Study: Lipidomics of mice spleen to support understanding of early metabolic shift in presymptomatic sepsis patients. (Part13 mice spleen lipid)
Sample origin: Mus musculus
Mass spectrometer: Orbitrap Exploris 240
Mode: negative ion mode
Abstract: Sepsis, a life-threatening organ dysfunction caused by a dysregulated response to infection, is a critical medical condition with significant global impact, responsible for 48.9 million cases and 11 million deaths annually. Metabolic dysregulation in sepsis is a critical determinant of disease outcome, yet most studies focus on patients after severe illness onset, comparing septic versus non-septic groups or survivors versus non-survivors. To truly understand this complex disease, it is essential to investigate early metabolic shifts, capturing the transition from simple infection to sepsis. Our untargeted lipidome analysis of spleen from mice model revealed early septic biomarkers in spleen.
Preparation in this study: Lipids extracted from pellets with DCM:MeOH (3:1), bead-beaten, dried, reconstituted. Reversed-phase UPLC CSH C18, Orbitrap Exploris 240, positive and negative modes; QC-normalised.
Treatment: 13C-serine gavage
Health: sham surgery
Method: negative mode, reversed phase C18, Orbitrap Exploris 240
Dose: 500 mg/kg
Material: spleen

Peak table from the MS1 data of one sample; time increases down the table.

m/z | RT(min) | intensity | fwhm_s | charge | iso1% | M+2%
239.060 | 15.26 | 1.1e6 | 4 | - | - | -
313.078 | 15.26 | 6.6e5 | 4 | 1 | 22 | 14
224.027 | 15.26 | 5.8e5 | 4 | 1 | 9 | 7
297.047 | 15.26 | 4.7e5 | 4 | - | - | -
225.025 | 15.26 | 4.5e5 | 4 | - | - | -
1025.162 | 15.27 | 2.3e5 | 6 | 1 | 96 | 89
1473.979 | 15.29 | 5.2e5 | 5 | 1 | 90 | 48
1423.965 | 15.42 | 3.1e5 | 5 | 1 | 86 | 41
239.060 | 15.43 | 7.2e5 | 4 | - | - | -
313.078 | 15.43 | 4.9e5 | 4 | 1 | 23 | 15
224.027 | 15.43 | 4.3e5 | 4 | 1 | 8 | -
297.047 | 15.43 | 3.3e5 | 4 | - | - | -
225.025 | 15.43 | 3.2e5 | 4 | - | - | -
1471.962 | 15.45 | 3.9e5 | 5 | 1 | 92 | -
1475.996 | 15.48 | 6.0e5 | 5 | 1 | 88 | 45
239.060 | 15.58 | 4.6e5 | 4 | - | - | -
313.078 | 15.58 | 3.4e5 | 4 | 1 | 22 | 14
224.027 | 15.58 | 2.3e5 | 3 | - | - | -
297.047 | 15.58 | 1.9e5 | 4 | - | - | -
225.025 | 15.58 | 1.7e5 | 3 | - | - | -
1451.996 | 15.66 | 5.7e5 | 5 | 1 | 93 | 48
1473.978 | 15.66 | 1.8e5 | 5 | 1 | 87 | -
1478.011 | 15.70 | 3.3e5 | 5 | 1 | 78 | 38
223.028 | 15.73 | 1.0e6 | 4 | - | - | -
223.028 | 15.87 | 6.5e5 | 5 | - | - | -
223.028 | 16.00 | 4.6e5 | 4 | - | - | -
491.359 | 16.86 | 1.6e5 | 12 | - | - | -
207.837 | 16.88 | 1.6e5 | 112 | - | - | -
261.892 | 18.87 | 2.1e5 | 241 | - | - | -
265.951 | 20.52 | 2.1e5 | 211 | - | - | -
401.925 | 20.56 | 1.6e5 | 161 | - | - | -
333.938 | 20.63 | 2.2e5 | 188 | - | - | -
231.932 | 20.92 | 2.1e5 | 210 | - | - | -
306.919 | 20.97 | 4.1e5 | 152 | - | - | -
238.932 | 20.97 | 3.3e5 | 209 | - | - | -
442.894 | 20.97 | 2.9e5 | 99 | - | - | -
374.906 | 20.97 | 2.8e5 | 118 | - | - | -
510.881 | 20.98 | 3.0e5 | 82 | - | - | -
367.906 | 20.98 | 2.3e5 | 145 | - | - | -
578.869 | 20.99 | 3.2e5 | 11 | - | - | -
646.856 | 20.99 | 2.2e5 | 36 | - | - | -
215.868 | 20.99 | 2.0e5 | 11 | - | - | -
605.888 | 20.99 | 1.7e5 | 52 | - | - | -
325.184 | 21.01 | 6.3e5 | 3 | - | - | -
714.843 | 21.01 | 2.2e5 | 8 | - | - | -
343.994 | 21.01 | 2.2e5 | 18 | - | - | -
643.850 | 21.01 | 2.0e5 | 6 | - | - | -
205.840 | 21.01 | 1.9e5 | 21 | - | - | -
202.079 | 21.02 | 9.3e5 | 9 | 1 | 14 | -
235.926 | 21.02 | 8.9e5 | 11 | - | - | -
566.903 | 21.02 | 4.4e5 | 7 | 1 | 19 | 19
371.901 | 21.02 | 3.9e5 | 11 | - | - | -
439.888 | 21.02 | 3.5e5 | 9 | - | - | -
203.087 | 21.02 | 3.4e5 | 9 | - | - | -
711.837 | 21.02 | 2.5e5 | 4 | - | - | -
507.875 | 21.02 | 2.5e5 | 9 | - | - | -
575.863 | 21.02 | 2.1e5 | 7 | - | - | -
838.853 | 21.02 | 1.7e5 | 5 | 1 | 26 | -
452.922 | 21.03 | 1.3e6 | 7 | 1 | 9 | -
520.910 | 21.03 | 1.3e6 | 7 | 1 | 8 | 4
384.935 | 21.03 | 1.3e6 | 7 | 1 | 8 | 3
588.897 | 21.03 | 1.2e6 | 7 | 1 | 11 | 6
362.941 | 21.03 | 1.1e6 | 7 | 1 | 19 | 16
226.966 | 21.03 | 9.2e5 | 11 | 1 | 13 | -
656.884 | 21.03 | 8.4e5 | 6 | 1 | 12 | -
724.872 | 21.03 | 6.0e5 | 6 | 1 | 19 | -
604.871 | 21.03 | 5.1e5 | 5 | - | - | -
792.859 | 21.03 | 4.9e5 | 6 | 1 | 15 | -
536.884 | 21.03 | 4.4e5 | 6 | - | - | -
740.846 | 21.03 | 4.1e5 | 5 | - | - | -
672.858 | 21.03 | 4.0e5 | 6 | - | - | -
634.890 | 21.03 | 3.9e5 | 6 | 1 | 22 | 14
430.928 | 21.03 | 3.6e5 | 8 | 1 | 15 | 17
498.915 | 21.03 | 3.5e5 | 7 | 1 | 22 | -
468.896 | 21.03 | 3.2e5 | 7 | - | - | -
808.833 | 21.03 | 3.0e5 | 5 | 1 | 25 | 23
860.847 | 21.03 | 2.8e5 | 6 | - | - | -
702.877 | 21.03 | 2.7e5 | 6 | 1 | 42 | -
876.821 | 21.03 | 2.7e5 | 5 | 1 | 30 | -
770.865 | 21.03 | 2.4e5 | 5 | 1 | 35 | 23
928.834 | 21.03 | 2.2e5 | 5 | - | - | -
734.828 | 21.03 | 1.9e5 | 7 | - | - | -
1012.795 | 21.03 | 1.8e5 | 3 | - | - | -
996.822 | 21.03 | 1.7e5 | 5 | - | - | -
824.808 | 21.03 | 1.6e5 | 4 | 1 | 58 | -
530.867 | 21.03 | 1.6e5 | 10 | - | - | -
294.953 | 21.04 | 7.8e5 | 9 | 1 | 17 | 15
514.893 | 21.04 | 4.9e5 | 9 | 1 | 11 | -
718.854 | 21.04 | 4.0e5 | 7 | 1 | 19 | 10
786.841 | 21.04 | 3.6e5 | 6 | 1 | 19 | -
922.816 | 21.04 | 2.4e5 | 5 | 1 | 23 | -
666.841 | 21.04 | 2.0e5 | 7 | - | - | -
990.802 | 21.04 | 1.7e5 | 5 | 1 | 41 | -
400.909 | 21.04 | 1.6e5 | 6 | - | - | -
944.808 | 21.04 | 1.6e5 | 5 | - | - | -
378.918 | 21.05 | 6.3e5 | 11 | - | - | -
582.880 | 21.05 | 5.4e5 | 6 | 1 | 14 | 8
650.867 | 21.05 | 4.5e5 | 6 | 1 | 24 | 11
310.931 | 21.05 | 4.1e5 | 16 | - | - | -
854.829 | 21.05 | 2.4e5 | 6 | 1 | 29 | -
802.816 | 21.05 | 2.1e5 | 6 | 1 | 22 | -
254.917 | 21.05 | 1.7e5 | 9 | - | - | -
628.873 | 21.05 | 1.7e5 | 9 | 1 | 21 | 24
446.905 | 21.06 | 3.6e5 | 11 | - | - | -
598.854 | 21.06 | 1.8e5 | 9 | - | - | -
644.850 | 21.14 | 1.6e5 | 15 | - | - | -
424.911 | 21.15 | 1.6e5 | 14 | - | - | -
576.863 | 21.16 | 2.3e5 | 13 | - | - | -
231.932 | 21.20 | 9.1e5 | 3 | - | - | -
239.949 | 21.20 | 8.7e5 | 3 | - | - | -
352.853 | 21.20 | 8.5e5 | 3 | - | - | -
205.988 | 21.20 | 3.3e5 | 3 | - | - | -
241.946 | 21.20 | 2.7e5 | 3 | - | - | -
361.890 | 21.20 | 1.7e5 | 3 | - | - | -
325.184 | 21.20 | 1.6e5 | 3 | - | - | -
508.876 | 21.23 | 2.3e5 | 25 | - | - | -
352.853 | 21.31 | 1.2e6 | 3 | - | - | -
205.988 | 21.31 | 1.2e6 | 3 | - | - | -
469.781 | 21.31 | 8.8e5 | 5 | - | - | -
231.932 | 21.31 | 7.6e5 | 3 | - | - | -
227.894 | 21.31 | 5.6e5 | 3 | - | - | -
241.946 | 21.31 | 5.0e5 | 3 | - | - | -
304.870 | 21.31 | 3.8e5 | 4 | - | - | -
311.169 | 21.31 | 2.8e5 | 3 | - | - | -
325.184 | 21.31 | 2.8e5 | 3 | - | - | -
352.853 | 21.75 | 2.1e5 | 3 | - | - | -
352.853 | 21.83 | 1.9e5 | 3 | - | - | -
